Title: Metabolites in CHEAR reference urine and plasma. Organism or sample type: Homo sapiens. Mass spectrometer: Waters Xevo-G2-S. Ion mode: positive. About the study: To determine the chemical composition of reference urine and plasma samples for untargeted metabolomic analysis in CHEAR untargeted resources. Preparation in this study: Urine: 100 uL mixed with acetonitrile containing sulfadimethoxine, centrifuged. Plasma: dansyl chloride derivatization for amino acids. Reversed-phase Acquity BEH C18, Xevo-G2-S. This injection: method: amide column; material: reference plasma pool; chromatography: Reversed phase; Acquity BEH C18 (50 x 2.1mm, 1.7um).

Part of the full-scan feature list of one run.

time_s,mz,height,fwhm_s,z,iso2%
54,690.505,4.9e2,11,-,-
54,328.212,4.5e2,7,-,-
54,578.339,4.2e2,8,-,-
54,664.418,3.9e2,6,-,-
55,810.539,1.0e3,13,-,-
55,516.399,9.2e2,4,-,-
55,172.107,7.3e2,12,-,-
55,500.367,5.8e2,11,-,-
55,608.399,5.2e2,17,-,-
55,559.438,4.8e2,20,-,-
55,600.471,4.5e2,10,-,-
55,557.448,3.7e2,8,-,-
55,446.293,2.9e2,8,-,-
56,520.318,1.6e3,10,-,-
56,502.390,9.7e2,8,-,-
56,551.348,8.9e2,5,-,-
56,497.233,8.0e2,10,-,-
56,560.415,8.0e2,14,-,-
56,547.424,7.9e2,10,-,-
56,507.325,7.2e2,12,-,-
56,592.424,6.9e2,13,-,-
56,811.563,6.5e2,37,-,-
56,472.289,5.6e2,14,-,-
56,790.593,5.2e2,5,-,-
56,658.497,4.9e2,11,-,-
56,810.605,4.5e2,10,-,-
56,613.351,3.4e2,16,-,-
57,520.356,7.8e2,9,-,-
57,460.279,7.3e2,6,-,-
57,102.131,7.2e2,5,-,-
57,526.446,6.6e2,8,-,-
57,611.325,6.5e2,25,-,-
57,636.387,5.9e2,20,-,-
57,592.341,5.6e2,13,-,-
57,184.993,5.4e2,8,-,-
57,700.409,5.1e2,7,-,-
57,414.338,4.9e2,9,-,-
57,612.383,4.8e2,9,-,-
57,576.331,4.7e2,6,-,-
57,616.459,3.5e2,9,-,-
58,655.388,1.6e3,13,-,-
58,500.404,1.5e3,7,-,-
58,678.525,1.2e3,10,-,-
58,414.281,1.1e3,8,-,-
58,570.462,9.0e2,25,-,-
58,184.986,8.0e2,14,-,-
58,504.311,7.9e2,10,-,-
58,426.216,7.6e2,11,-,-
58,595.377,7.2e2,18,-,-
58,531.392,6.1e2,13,-,-
58,702.539,5.8e2,8,-,-
58,548.360,5.7e2,14,-,-
58,752.529,5.7e2,13,-,-
58,488.279,5.3e2,12,-,-
58,283.180,5.1e2,7,-,-
58,683.426,4.8e2,21,-,-
58,504.289,4.8e2,17,-,-
58,636.417,4.5e2,23,-,-
58,564.394,4.5e2,18,-,-
58,724.457,3.5e2,10,-,-
58,854.551,3.1e2,14,-,-
59,547.402,1.6e3,14,1,-
59,450.316,1.3e3,26,-,-
59,655.376,1.2e3,12,-,-
59,530.385,8.9e2,11,-,-
59,131.162,8.5e2,11,-,-
59,504.301,8.3e2,25,-,-
59,767.533,8.1e2,25,1,-
59,620.435,7.6e2,13,-,-
59,131.535,5.6e2,23,-,-
59,512.371,5.5e2,25,-,-
59,692.502,5.4e2,10,-,-
59,596.386,5.2e2,16,-,-
59,602.454,5.1e2,11,-,-
59,612.358,4.9e2,10,-,-
59,612.502,4.9e2,19,-,-
59,657.389,4.3e2,4,-,-
60,499.425,1.5e3,31,-,-
60,450.325,1.4e3,20,1,-
60,635.487,1.1e3,14,-,-
60,591.451,1.1e3,7,-,-
60,611.377,1.1e3,8,-,-
60,604.444,8.5e2,25,-,-
60,141.982,7.7e2,23,-,-
60,415.296,7.4e2,7,-,-
60,690.518,6.4e2,11,-,-
60,497.223,6.3e2,18,-,-
60,482.271,6.0e2,14,-,-
60,554.467,5.5e2,10,-,-
60,620.420,5.2e2,14,-,-
60,683.445,4.3e2,13,-,-
60,610.633,4.0e2,7,-,-
60,592.323,3.7e2,10,-,-
60,576.386,3.5e2,16,-,-
60,538.334,3.4e2,6,-,-
60,846.581,3.4e2,6,-,-
60,766.479,3.4e2,6,-,-
61,499.371,1.3e3,20,-,-
61,432.317,1.2e3,8,-,-
61,514.412,9.8e2,24,-,-
